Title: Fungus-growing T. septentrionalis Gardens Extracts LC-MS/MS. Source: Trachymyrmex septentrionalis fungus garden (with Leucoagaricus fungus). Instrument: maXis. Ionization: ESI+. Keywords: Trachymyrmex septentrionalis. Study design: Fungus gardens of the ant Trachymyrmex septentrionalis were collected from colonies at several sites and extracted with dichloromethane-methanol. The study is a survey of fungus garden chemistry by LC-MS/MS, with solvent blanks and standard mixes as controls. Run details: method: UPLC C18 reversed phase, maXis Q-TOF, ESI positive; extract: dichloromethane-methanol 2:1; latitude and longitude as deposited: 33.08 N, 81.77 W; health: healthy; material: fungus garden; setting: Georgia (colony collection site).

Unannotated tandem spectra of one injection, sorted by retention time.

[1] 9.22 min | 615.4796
[151.0727, 88]
[167.0714, 64]
[169.0529, 174]
[177.0866, 1000]
[178.0902, 82]
[179.0639, 48]
[191.1021, 53]
[193.1172, 516]
[194.1144, 54]
[195.0642, 212]
[197.0808, 179]
[213.0716, 76]
[223.0553, 204]
[241.0690, 269]
[242.0818, 71]
[309.2011, 88]
[337.2376, 96]
[469.3527, 193]

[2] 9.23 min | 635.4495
[184.0714, 44]
[193.1144, 47]
[210.1836, 49]
[306.2184, 45]
[349.2287, 71]
[409.1914, 55]
[411.1941, 59]
[459.3717, 42]
[465.2473, 54]
[467.2582, 65]
[521.3146, 162]
[522.2997, 96]
[523.3312, 139]
[524.3443, 84]
[579.4451, 76]
[580.3975, 66]
[633.4324, 322]
[635.4505, 1000]

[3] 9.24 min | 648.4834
[177.0921, 305]
[188.1057, 217]
[190.1208, 854]
[217.1156, 220]
[226.1145, 203]
[245.1142, 658]
[276.1580, 200]
[286.1444, 1000]
[287.1478, 312]
[304.1521, 733]
[322.1707, 250]
[350.1526, 209]
[378.2291, 892]
[379.2407, 402]
[406.2193, 702]
[407.2274, 191]
[462.2763, 184]
[648.4816, 411]

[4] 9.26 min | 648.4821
[190.1213, 836]
[195.0665, 192]
[217.1019, 184]
[241.1918, 211]
[245.1179, 329]
[263.1282, 181]
[286.1428, 1000]
[287.1452, 221]
[304.1512, 726]
[332.2127, 188]
[378.2196, 669]
[379.2314, 177]
[406.2172, 282]
[434.2864, 272]
[462.2818, 501]
[463.2788, 178]
[490.3490, 182]
[648.4819, 713]

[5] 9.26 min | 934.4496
[285.9188, 367]
[299.9339, 815]
[317.9518, 289]
[325.9462, 209]
[331.9196, 313]
[505.1425, 269]
[506.1403, 182]
[523.1555, 183]
[552.2618, 271]
[562.1863, 329]
[599.5000, 582]
[600.5132, 334]
[636.2006, 1000]
[637.1991, 200]
[767.3769, 330]
[783.3802, 267]
[786.3798, 273]
[866.4078, 222]

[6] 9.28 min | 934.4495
[137.1340, 207]
[241.9247, 245]
[262.2455, 310]
[285.9225, 298]
[299.9311, 690]
[300.9372, 197]
[301.9435, 180]
[315.9274, 237]
[506.1277, 189]
[552.2721, 375]
[599.5023, 1000]
[600.5010, 433]
[621.4944, 203]
[636.1982, 619]
[637.2076, 445]
[785.3824, 193]
[866.4131, 235]
[885.4062, 290]

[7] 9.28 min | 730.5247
[98.0545, 105]
[152.0120, 106]
[165.1212, 110]
[184.0741, 598]
[200.0945, 134]
[228.0845, 183]
[257.1562, 101]
[308.9751, 94]
[333.0573, 92]
[425.3297, 103]
[470.3377, 133]
[502.4940, 123]
[589.5336, 473]
[590.5114, 346]
[618.3794, 165]
[675.3634, 101]
[728.4951, 340]
[730.5158, 1000]

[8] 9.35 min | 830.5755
[107.0879, 107]
[135.0854, 54]
[236.0292, 464]
[306.1704, 59]
[334.1633, 66]
[352.1715, 74]
[400.2406, 67]
[575.3817, 43]
[590.5127, 45]
[599.5062, 92]
[621.4865, 115]
[658.4291, 105]
[718.4504, 52]
[719.4710, 90]
[770.5497, 106]
[771.5629, 74]
[828.5449, 121]
[830.5772, 1000]

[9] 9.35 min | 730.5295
[135.1113, 184]
[184.0686, 600]
[210.0720, 180]
[266.1357, 230]
[294.1335, 506]
[306.2756, 241]
[391.2907, 531]
[392.2855, 1000]
[392.3473, 180]
[477.3215, 468]
[560.2679, 203]
[561.3370, 268]
[575.5027, 180]
[589.5118, 996]
[589.5459, 678]
[590.5262, 297]
[728.5135, 331]
[730.5212, 724]

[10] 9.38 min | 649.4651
[167.0764, 45]
[183.0723, 51]
[213.0777, 54]
[230.1223, 43]
[240.1335, 51]
[286.1451, 61]
[294.1312, 60]
[350.1588, 71]
[375.0758, 45]
[426.2113, 44]
[477.3132, 48]
[535.3107, 44]
[535.3493, 87]
[537.2808, 59]
[537.3418, 322]
[589.4360, 50]
[647.4507, 264]
[649.4642, 1000]

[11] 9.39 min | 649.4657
[132.0414, 40]
[184.0749, 39]
[185.0807, 44]
[195.0632, 52]
[213.0727, 159]
[248.1176, 37]
[294.1331, 260]
[305.1562, 47]
[332.2283, 39]
[425.2220, 76]
[477.3122, 109]
[535.3276, 109]
[536.3276, 85]
[537.3389, 334]
[538.3385, 78]
[589.4387, 154]
[647.4468, 298]
[649.4631, 1000]

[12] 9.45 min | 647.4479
[167.0682, 95]
[211.0571, 542]
[213.0818, 106]
[229.0755, 93]
[304.1623, 121]
[349.2474, 92]
[363.1831, 162]
[423.1993, 111]
[474.3035, 102]
[475.3037, 125]
[476.2993, 99]
[535.3163, 277]
[537.3364, 86]
[587.4389, 419]
[588.4299, 170]
[589.4447, 111]
[645.4842, 92]
[647.4512, 1000]

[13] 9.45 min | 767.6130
[148.0264, 162]
[184.0699, 659]
[211.0587, 144]
[214.1171, 177]
[234.1504, 182]
[244.1268, 207]
[250.2548, 161]
[262.1383, 313]
[273.2070, 138]
[279.1591, 144]
[290.1382, 298]
[306.1285, 174]
[308.1494, 1000]
[326.1614, 154]
[552.3981, 171]
[667.5201, 162]
[706.4924, 161]
[720.4638, 141]

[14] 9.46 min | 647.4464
[152.1440, 81]
[165.0577, 150]
[167.0582, 98]
[188.0324, 97]
[211.0544, 219]
[213.0791, 142]
[240.1463, 76]
[279.1802, 96]
[363.1708, 96]
[365.3485, 102]
[423.2057, 131]
[475.2905, 141]
[535.3279, 438]
[536.3411, 120]
[537.3403, 127]
[587.4161, 268]
[588.4341, 84]
[647.4515, 1000]

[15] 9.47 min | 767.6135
[127.0347, 175]
[164.0077, 247]
[175.1265, 138]
[184.0754, 551]
[189.0144, 155]
[213.0137, 123]
[216.1382, 250]
[217.1216, 127]
[218.1483, 115]
[244.1019, 117]
[244.1375, 129]
[251.0856, 183]
[308.1472, 1000]
[314.2820, 131]
[466.3198, 147]
[477.3137, 127]
[590.5399, 111]
[764.5262, 161]

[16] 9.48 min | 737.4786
[120.9615, 36]
[123.1137, 60]
[135.1120, 31]
[164.0067, 66]
[243.1191, 36]
[263.2316, 82]
[306.2793, 48]
[308.1473, 81]
[337.2713, 39]
[575.4244, 44]
[597.4811, 45]
[599.5054, 750]
[600.5080, 229]
[737.4764, 1000]

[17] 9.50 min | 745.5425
[189.1252, 64]
[251.0881, 103]
[263.2323, 74]
[269.0933, 64]
[308.1714, 63]
[338.2883, 66]
[570.3797, 63]
[572.3961, 162]
[600.5116, 228]
[601.5176, 161]
[605.5512, 130]
[632.4082, 134]
[633.4221, 109]
[684.5251, 285]
[685.5178, 64]
[742.5171, 182]
[743.5162, 107]
[745.5437, 1000]

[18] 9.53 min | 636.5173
[107.0842, 68]
[129.0738, 71]
[150.0924, 71]
[163.1121, 91]
[190.1248, 260]
[192.1352, 254]
[216.1058, 89]
[218.1198, 137]
[220.0939, 328]
[221.0945, 63]
[236.1305, 86]
[262.1041, 371]
[263.1088, 81]
[264.1231, 1000]
[265.1270, 76]
[280.1200, 205]
[282.1314, 77]
[327.0719, 101]

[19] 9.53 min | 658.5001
[119.1040, 21]
[177.1551, 20]
[225.0739, 20]
[267.0949, 20]
[302.0992, 23]
[320.1128, 21]
[322.1433, 20]
[416.2340, 35]
[432.2335, 70]
[434.2559, 159]
[544.3602, 140]
[545.3630, 131]
[546.3787, 340]
[547.3774, 86]
[548.3777, 26]
[599.4677, 29]
[656.4834, 323]
[658.5027, 1000]

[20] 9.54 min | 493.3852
[165.1680, 82]
[182.1531, 56]
[223.1244, 100]
[240.2346, 75]
[251.0083, 58]
[269.1356, 203]
[270.1422, 65]
[272.8023, 51]
[274.8033, 63]
[288.8051, 66]
[291.8268, 67]
[318.7939, 126]
[364.7882, 73]
[381.2143, 102]
[381.2611, 1000]
[381.8240, 82]
[382.2607, 231]
[493.3813, 700]

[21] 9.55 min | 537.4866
[121.1034, 162]
[135.1077, 136]
[137.0899, 219]
[147.0901, 217]
[151.1006, 146]
[161.1329, 146]
[165.1626, 165]
[235.1742, 141]
[262.2510, 1000]
[264.2704, 451]
[265.2643, 162]
[282.2808, 843]
[318.7861, 190]
[319.7911, 185]
[336.8068, 273]
[363.1847, 151]
[381.8284, 163]
[408.7856, 214]

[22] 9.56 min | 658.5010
[180.0800, 12]
[207.1406, 11]
[225.0641, 12]
[278.1397, 16]
[322.1234, 24]
[343.2226, 21]
[432.2421, 18]
[434.2515, 81]
[435.2545, 29]
[436.2631, 23]
[489.4045, 11]
[546.3763, 234]
[547.3826, 59]
[548.3837, 28]
[549.3524, 11]
[656.4912, 42]
[656.5396, 12]
[658.5015, 1000]

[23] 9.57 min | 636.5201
[150.0873, 70]
[165.1291, 79]
[181.1245, 63]
[190.1226, 398]
[191.0907, 57]
[191.1244, 64]
[192.1367, 610]
[193.1425, 91]
[209.1177, 144]
[218.1181, 325]
[220.1348, 95]
[236.1280, 223]
[264.1226, 1000]
[265.1265, 176]
[282.1338, 127]
[327.0675, 81]
[453.2136, 93]
[453.2491, 81]

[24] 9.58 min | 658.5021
[120.9509, 14]
[192.1335, 15]
[207.0594, 16]
[239.0600, 16]
[322.1255, 18]
[416.2309, 36]
[434.2498, 72]
[435.2536, 19]
[544.3612, 23]
[546.3090, 17]
[546.3744, 218]
[547.3779, 67]
[549.3448, 26]
[601.4491, 19]
[625.4742, 17]
[626.5136, 15]
[656.4817, 34]
[658.5035, 1000]

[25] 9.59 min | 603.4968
[167.9958, 71]
[173.0858, 75]
[263.1370, 80]
[279.2374, 175]
[321.2353, 160]
[322.2394, 144]
[323.1966, 179]
[325.2099, 176]
[390.2253, 95]
[488.3346, 111]
[512.1535, 105]
[555.0640, 76]
[557.0339, 111]
[558.0124, 79]
[583.3815, 111]
[601.3562, 140]
[601.4727, 87]
[603.4950, 1000]

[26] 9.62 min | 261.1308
[118.0646, 116]
[144.0448, 71]
[184.0960, 78]
[185.0384, 66]
[186.0473, 50]
[186.9560, 56]
[190.0151, 35]
[215.1671, 96]
[220.1064, 57]
[246.1147, 78]
[261.1333, 1000]

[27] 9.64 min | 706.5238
[97.0636, 178]
[177.0867, 1000]
[178.0828, 263]
[191.0687, 161]
[219.2149, 161]
[220.1347, 198]
[265.1773, 551]
[337.2358, 356]
[338.2528, 208]
[353.2865, 156]
[368.2461, 145]
[391.2816, 150]
[438.2808, 343]
[449.3577, 198]
[482.2806, 172]
[594.3915, 372]
[595.3895, 159]
[604.4661, 195]

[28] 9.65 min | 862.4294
[185.9896, 287]
[439.2332, 225]
[474.1489, 1000]
[480.2430, 254]
[490.1407, 357]
[491.1569, 256]
[492.1487, 336]
[509.2785, 241]
[516.1581, 617]
[554.0278, 229]
[564.1788, 377]
[578.1184, 243]
[599.5201, 355]
[600.5081, 284]
[769.4055, 243]
[826.4156, 557]
[827.4080, 480]
[859.6044, 243]

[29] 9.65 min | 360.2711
[151.0386, 68]
[160.9832, 74]
[162.0395, 31]
[163.9710, 91]
[176.0529, 59]
[197.0850, 97]
[221.1571, 45]
[253.0363, 72]
[317.2198, 47]
[331.2366, 86]
[360.2733, 1000]

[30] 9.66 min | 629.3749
[253.1024, 79]
[266.1990, 53]
[332.2184, 45]
[355.0635, 73]
[358.0713, 72]
[409.0638, 40]
[423.1785, 47]
[457.4688, 60]
[467.5009, 32]
[495.2874, 48]
[497.2738, 60]
[537.2729, 68]
[559.2681, 47]
[583.4450, 84]
[587.4377, 82]
[627.4232, 69]
[627.5045, 35]
[629.3706, 1000]

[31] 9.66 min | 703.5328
[177.0897, 1000]
[184.0735, 155]
[193.1177, 288]
[242.1163, 84]
[265.1453, 106]
[265.1798, 759]
[266.1774, 84]
[325.0737, 98]
[337.2350, 868]
[338.2368, 107]
[353.2604, 83]
[380.2953, 97]
[410.3011, 83]
[424.2873, 83]
[425.3196, 165]
[426.3197, 104]
[573.3528, 98]
[594.4004, 91]

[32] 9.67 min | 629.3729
[175.1292, 171]
[182.0293, 134]
[202.0954, 145]
[223.0858, 140]
[243.0082, 127]
[278.1768, 136]
[299.0587, 147]
[299.2768, 125]
[316.1741, 167]
[325.2097, 164]
[349.2448, 160]
[381.2191, 167]
[553.2750, 130]
[591.0477, 140]
[626.3643, 134]
[626.4979, 123]
[627.4443, 132]
[629.3714, 1000]

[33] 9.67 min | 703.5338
[96.0951, 81]
[137.1275, 74]
[177.0893, 1000]
[178.0920, 140]
[184.0940, 106]
[230.1363, 89]
[249.1404, 80]
[265.1758, 554]
[266.1826, 80]
[337.2326, 173]
[359.0259, 67]
[432.3036, 85]
[497.3851, 95]
[561.5109, 66]
[594.3932, 64]
[683.6096, 73]
[686.3494, 62]
[701.6157, 70]

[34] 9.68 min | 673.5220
[95.0847, 40]
[177.0889, 1000]
[178.0906, 107]
[193.1194, 342]
[265.1799, 199]
[266.1759, 49]
[337.2338, 470]
[338.2325, 66]
[425.3222, 53]
[497.3760, 94]
[575.5047, 61]

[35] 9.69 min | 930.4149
[164.0046, 210]
[165.0051, 130]
[354.0606, 115]
[422.9189, 133]
[599.4963, 324]
[600.5019, 212]
[601.5391, 120]
[621.4926, 332]
[685.1396, 119]
[712.5516, 130]
[714.2407, 141]
[719.4638, 439]
[720.4773, 292]
[762.5160, 1000]
[763.5180, 293]
[784.4837, 189]
[867.4117, 127]
[869.6546, 207]

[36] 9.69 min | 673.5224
[109.1008, 42]
[177.0862, 1000]
[178.0857, 69]
[193.1182, 256]
[194.1269, 45]
[209.1498, 45]
[265.1780, 259]
[266.1826, 64]
[337.2328, 449]
[338.2408, 91]
[353.2669, 76]
[497.3820, 136]
[575.5036, 78]

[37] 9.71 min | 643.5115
[177.0876, 1000]
[178.0879, 105]
[193.1189, 510]
[194.1249, 66]
[337.2345, 385]
[338.2365, 55]
[497.3826, 142]
[641.4162, 43]

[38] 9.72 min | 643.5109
[177.0863, 1000]
[178.0934, 46]
[193.1171, 488]
[194.1183, 65]
[337.2330, 379]
[338.2372, 43]
[353.2638, 46]
[497.3730, 133]

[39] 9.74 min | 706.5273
[137.1352, 137]
[177.0876, 150]
[246.1140, 162]
[276.2030, 178]
[285.1970, 160]
[289.1566, 196]
[290.9379, 158]
[306.1328, 158]
[362.1942, 250]
[363.2590, 150]
[383.1378, 149]
[392.2724, 139]
[409.1955, 180]
[426.3128, 137]
[492.3332, 216]
[594.4018, 201]
[595.4126, 136]
[706.5346, 1000]

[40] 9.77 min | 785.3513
[107.0509, 170]
[159.0716, 129]
[163.1090, 210]
[184.0726, 1000]
[205.1206, 121]
[219.1036, 122]
[219.1702, 157]
[392.2661, 155]
[415.1791, 250]
[457.1807, 85]
[523.3574, 87]
[563.2309, 603]
[564.2341, 161]
[583.3758, 83]
[619.2900, 292]
[620.2891, 83]
[767.3340, 94]
[783.2026, 89]

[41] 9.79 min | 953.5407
[149.0558, 180]
[163.1110, 329]
[206.1184, 141]
[415.1792, 350]
[416.1842, 155]
[492.2817, 182]
[563.2279, 1000]
[564.2363, 513]
[619.2835, 970]
[620.2866, 457]
[675.3630, 911]
[676.3618, 362]
[677.3557, 165]
[711.2668, 192]
[731.4158, 555]
[734.4196, 171]
[785.3333, 124]
[872.5740, 158]

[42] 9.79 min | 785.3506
[107.0334, 122]
[107.0476, 193]
[149.0629, 152]
[184.0733, 1000]
[184.1497, 82]
[185.0714, 89]
[199.1069, 103]
[205.8725, 88]
[219.1722, 83]
[392.2787, 69]
[415.1903, 145]
[527.3131, 78]
[563.2267, 628]
[564.2322, 182]
[570.3250, 70]
[619.2936, 330]
[620.3050, 110]
[625.4714, 83]

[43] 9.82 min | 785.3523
[107.0489, 252]
[149.0591, 224]
[163.1121, 78]
[184.0736, 1000]
[185.0728, 129]
[186.0767, 61]
[207.9896, 102]
[239.1014, 85]
[415.1808, 139]
[520.3364, 79]
[522.3865, 90]
[563.2227, 538]
[564.2369, 224]
[619.2245, 91]
[620.2845, 162]
[683.9735, 73]
[781.5564, 70]
[783.5541, 70]

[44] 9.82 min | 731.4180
[147.0788, 142]
[149.0617, 285]
[159.0822, 221]
[163.1093, 1000]
[184.0631, 135]
[210.0867, 130]
[263.2383, 135]
[279.1321, 179]
[288.1761, 157]
[521.3947, 194]
[536.8679, 145]
[563.2383, 292]
[563.3386, 172]
[569.3159, 193]
[570.3220, 179]
[589.5629, 137]
[619.3495, 139]
[731.4149, 850]

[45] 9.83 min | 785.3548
[167.9754, 45]
[184.0723, 1000]
[185.0756, 113]
[199.0864, 46]
[233.1262, 47]
[402.0888, 42]
[563.2284, 243]
[564.2424, 50]
[565.2268, 47]
[575.5077, 47]
[709.4507, 43]
[737.5955, 78]
[782.5259, 44]

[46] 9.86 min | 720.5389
[262.1436, 277]
[267.0989, 203]
[278.1352, 183]
[297.2036, 185]
[432.1439, 125]
[452.2976, 586]
[453.2976, 271]
[496.2842, 202]
[522.3223, 159]
[548.3917, 147]
[576.5074, 140]
[577.5059, 165]
[599.5026, 132]
[608.4086, 451]
[609.4313, 317]
[610.4371, 149]
[718.6129, 138]
[720.5434, 1000]

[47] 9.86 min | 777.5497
[124.9935, 44]
[184.0730, 1000]
[185.0753, 74]
[221.0889, 74]
[239.0946, 61]
[265.0737, 62]
[267.0898, 141]
[285.0974, 77]
[355.0662, 49]
[360.0281, 54]
[533.2625, 41]
[551.3400, 42]
[576.4824, 60]
[603.4317, 44]
[775.5298, 243]

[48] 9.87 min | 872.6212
[110.1050, 36]
[169.0984, 53]
[214.1211, 36]
[270.1545, 33]
[334.1747, 41]
[362.1426, 34]
[398.2288, 37]
[408.1305, 34]
[532.3196, 37]
[618.3935, 38]
[698.4712, 36]
[700.4871, 42]
[761.4446, 41]
[812.5833, 54]
[814.6318, 59]
[837.5104, 54]
[870.6001, 121]
[872.6254, 1000]

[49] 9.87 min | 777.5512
[184.0735, 1000]
[221.0784, 59]
[249.0707, 95]
[267.0897, 212]
[717.5423, 54]
[775.5332, 160]
[777.5538, 347]

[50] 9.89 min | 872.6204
[97.0946, 44]
[127.1099, 33]
[306.1874, 38]
[316.1523, 91]
[318.1669, 33]
[346.1565, 34]
[352.1775, 44]
[362.1208, 29]
[362.1662, 56]
[363.1624, 36]
[376.8651, 36]
[378.1593, 39]
[490.3194, 36]
[611.4985, 45]
[700.4694, 40]
[812.5987, 58]
[870.6087, 92]
[872.6293, 1000]

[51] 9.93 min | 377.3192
[115.9587, 151]
[117.0672, 143]
[150.0309, 58]
[155.0821, 155]
[159.1144, 140]
[183.1221, 138]
[197.1306, 90]
[213.1542, 119]
[220.0581, 105]
[223.1489, 76]
[224.0940, 116]
[233.0163, 151]
[237.1629, 248]
[252.1834, 206]
[298.3567, 155]
[333.1664, 145]
[374.2935, 253]
[375.2930, 1000]

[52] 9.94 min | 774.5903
[163.1140, 163]
[184.0715, 151]
[219.1717, 287]
[219.2489, 105]
[221.1785, 96]
[293.1883, 452]
[294.2020, 184]
[305.1953, 148]
[349.2473, 125]
[455.2961, 110]
[511.3520, 1000]
[512.3536, 557]
[513.3573, 296]
[555.4156, 257]
[568.4222, 126]
[575.4828, 110]
[759.5811, 157]
[774.5933, 756]

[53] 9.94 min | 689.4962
[137.0922, 89]
[168.0155, 88]
[185.0978, 90]
[207.0912, 76]
[253.0442, 97]
[255.2139, 98]
[289.1190, 70]
[403.2531, 109]
[465.2399, 104]
[466.2648, 116]
[480.0084, 75]
[521.3182, 69]
[577.3707, 688]
[578.3746, 233]
[686.4725, 72]
[687.1357, 80]
[687.4780, 83]
[689.4932, 1000]

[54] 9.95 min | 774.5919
[184.0705, 532]
[185.0877, 128]
[219.1752, 395]
[220.1993, 124]
[293.1906, 113]
[353.0989, 116]
[391.2888, 187]
[453.2195, 116]
[469.1911, 111]
[510.3611, 106]
[511.3591, 442]
[513.3705, 197]
[555.4204, 333]
[561.5055, 135]
[745.5068, 108]
[771.6143, 186]
[772.5475, 446]
[774.5983, 1000]

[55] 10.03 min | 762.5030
[120.9654, 477]
[164.0086, 1000]
[244.1327, 141]
[246.1489, 218]
[316.1125, 120]
[439.2293, 159]
[457.2405, 136]
[575.4984, 237]
[599.5074, 375]
[600.5198, 291]
[621.4797, 634]
[622.4957, 455]
[719.4560, 341]
[720.4529, 194]
[758.5770, 245]
[759.5611, 143]
[760.5911, 121]
[762.4977, 534]

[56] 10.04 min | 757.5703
[147.1264, 38]
[164.0044, 31]
[184.0731, 97]
[191.1348, 38]
[251.1550, 35]
[309.0746, 31]
[419.1438, 33]
[432.2344, 43]
[505.4049, 33]
[515.3267, 47]
[515.3812, 85]
[516.3859, 69]
[575.4977, 46]
[645.4440, 204]
[646.4567, 122]
[691.5101, 33]
[755.5709, 52]
[757.5712, 1000]

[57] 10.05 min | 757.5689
[120.9627, 40]
[149.0917, 50]
[177.1759, 39]
[184.0723, 134]
[207.8903, 36]
[215.0401, 46]
[222.0687, 42]
[267.1147, 37]
[433.1040, 38]
[515.3799, 68]
[561.3807, 77]
[564.9662, 43]
[575.5039, 59]
[645.4601, 84]
[646.4406, 85]
[657.9523, 37]
[755.5320, 88]
[757.5706, 1000]

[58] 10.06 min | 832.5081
[138.0598, 108]
[146.9744, 102]
[200.1126, 96]
[236.0297, 136]
[240.0047, 122]
[258.0086, 297]
[301.2091, 96]
[415.2254, 173]
[439.2227, 148]
[530.2582, 95]
[572.7572, 110]
[575.4988, 149]
[576.2761, 156]
[576.4924, 89]
[601.4996, 97]
[621.4634, 99]
[623.4973, 119]
[832.5052, 1000]

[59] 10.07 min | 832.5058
[115.9628, 117]
[138.0509, 63]
[176.9910, 65]
[229.0111, 67]
[236.0268, 412]
[258.0125, 150]
[268.0724, 74]
[335.0229, 66]
[399.9945, 69]
[415.1635, 65]
[415.2204, 116]
[439.2207, 227]
[498.1356, 76]
[575.4976, 131]
[576.2666, 121]
[576.5175, 89]
[597.4920, 81]
[832.5126, 1000]

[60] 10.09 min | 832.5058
[137.1297, 96]
[141.0688, 71]
[193.1212, 98]
[207.0293, 83]
[216.9223, 71]
[236.0280, 190]
[242.0438, 78]
[275.0013, 109]
[367.1346, 88]
[439.2599, 68]
[446.1754, 69]
[530.3047, 67]
[552.2460, 88]
[554.2828, 70]
[576.4975, 160]
[637.4951, 90]
[830.6219, 72]
[832.5107, 1000]

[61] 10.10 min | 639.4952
[189.0103, 87]
[207.0784, 118]
[225.1081, 102]
[255.1477, 87]
[277.1904, 121]
[303.2331, 141]
[323.1957, 132]
[327.2344, 111]
[363.3448, 181]
[417.0454, 99]
[456.3016, 96]
[458.9982, 120]
[469.3004, 88]
[524.8369, 94]
[542.2370, 127]
[582.2388, 108]
[594.3154, 90]
[639.5004, 1000]

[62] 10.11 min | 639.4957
[123.0564, 109]
[149.1376, 148]
[263.0727, 120]
[284.2987, 83]
[287.9767, 141]
[322.1934, 148]
[323.1863, 166]
[352.1548, 120]
[355.2112, 95]
[363.2479, 95]
[397.7734, 98]
[412.4186, 110]
[457.0003, 85]
[559.3599, 108]
[593.5440, 85]
[601.5010, 104]
[636.6520, 99]
[639.4915, 1000]

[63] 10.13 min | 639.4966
[105.0708, 138]
[153.0022, 147]
[226.1507, 81]
[227.0380, 81]
[265.0761, 133]
[269.0980, 86]
[271.9774, 216]
[324.1999, 81]
[327.2221, 81]
[337.2598, 130]
[437.2148, 115]
[486.0731, 98]
[557.4591, 101]
[558.0066, 87]
[582.4254, 118]
[595.3375, 87]
[617.3950, 112]
[639.4924, 1000]

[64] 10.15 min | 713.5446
[102.0827, 149]
[117.9562, 144]
[160.0237, 144]
[239.0420, 241]
[268.9586, 144]
[279.9561, 152]
[303.2082, 190]
[383.1991, 130]
[433.3016, 1000]
[433.3622, 135]
[434.3152, 460]
[435.2837, 128]
[435.3144, 138]
[573.4666, 639]
[574.4910, 140]
[575.0365, 132]
[575.4998, 279]
[713.5458, 448]

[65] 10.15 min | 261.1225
[154.9944, 109]
[158.9880, 85]
[163.0911, 102]
[173.0984, 85]
[202.8607, 88]
[218.0843, 107]
[229.1213, 98]
[245.1418, 81]
[261.1224, 1000]

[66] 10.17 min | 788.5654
[116.0665, 102]
[184.0696, 96]
[239.2265, 88]
[575.4833, 1000]
[576.4878, 282]
[577.4883, 103]
[678.4289, 52]
[785.5267, 56]
[786.5508, 72]

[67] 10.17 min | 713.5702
[133.0992, 89]
[151.1320, 60]
[190.8922, 75]
[237.1272, 62]
[313.2523, 58]
[335.1164, 58]
[397.3777, 57]
[417.2950, 66]
[433.2487, 58]
[433.2918, 1000]
[434.2886, 185]
[435.3026, 134]
[436.2939, 75]
[573.4688, 105]
[575.4865, 73]
[612.4980, 61]
[692.6346, 61]
[697.5112, 57]

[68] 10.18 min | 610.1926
[117.9508, 91]
[149.0385, 150]
[150.0348, 136]
[221.0778, 206]
[239.0865, 384]
[266.9823, 106]
[281.0403, 566]
[285.0058, 308]
[299.0508, 472]
[355.0545, 1000]
[356.0599, 311]
[357.0573, 146]
[373.0566, 118]
[400.9031, 112]
[400.9716, 142]
[418.9811, 302]
[419.9861, 149]
[607.5348, 91]

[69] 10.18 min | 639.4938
[109.1016, 64]
[133.9676, 74]
[145.0861, 38]
[250.1935, 41]
[271.0175, 33]
[277.2109, 51]
[337.2431, 36]
[337.2867, 79]
[338.2865, 58]
[346.3346, 42]
[355.0698, 37]
[357.2267, 39]
[383.2534, 36]
[536.4652, 40]
[591.2732, 36]
[636.1583, 56]
[636.6515, 37]
[639.4966, 1000]

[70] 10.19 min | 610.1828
[147.0686, 141]
[149.0424, 241]
[167.0600, 233]
[221.0824, 552]
[222.0877, 198]
[225.0386, 134]
[239.0926, 340]
[240.0921, 136]
[267.0007, 261]
[281.0482, 210]
[285.0069, 561]
[286.0114, 145]
[299.0586, 486]
[300.0712, 215]
[355.0692, 1000]
[356.0708, 348]
[401.9855, 129]
[418.9992, 186]

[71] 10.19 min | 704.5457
[188.1049, 197]
[190.1217, 338]
[245.1171, 323]
[276.1535, 325]
[286.1424, 636]
[304.1535, 536]
[305.1517, 182]
[322.1689, 1000]
[323.1715, 182]
[350.1577, 532]
[434.2922, 960]
[435.2972, 177]
[462.2867, 516]
[463.2949, 157]
[546.4182, 193]
[639.4962, 651]
[640.5088, 198]
[704.5392, 615]

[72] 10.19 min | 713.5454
[117.0720, 116]
[149.1363, 89]
[266.2778, 85]
[303.2286, 114]
[337.2729, 101]
[357.2350, 166]
[378.3255, 86]
[433.3064, 1000]
[433.3467, 268]
[434.2468, 88]
[434.3144, 606]
[435.3141, 89]
[671.4233, 147]
[672.4155, 99]
[673.4346, 86]
[699.5154, 94]
[711.6955, 108]
[713.5444, 447]

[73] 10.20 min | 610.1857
[147.0583, 96]
[167.0591, 94]
[221.0779, 171]
[239.0950, 167]
[266.9987, 270]
[281.0502, 430]
[283.0355, 91]
[285.0102, 307]
[299.0614, 230]
[299.1297, 82]
[300.0654, 272]
[301.0488, 93]
[355.0684, 1000]
[356.0723, 165]
[357.0635, 202]
[400.9885, 288]
[415.0338, 77]
[416.0451, 80]

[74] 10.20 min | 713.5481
[96.9344, 54]
[225.1840, 42]
[231.2025, 43]
[237.0952, 51]
[265.2227, 43]
[333.2050, 47]
[377.3291, 55]
[381.3392, 47]
[391.2259, 50]
[412.2955, 49]
[433.3083, 1000]
[434.3129, 272]
[452.3341, 42]
[574.5020, 58]
[604.4473, 48]
[713.5550, 208]
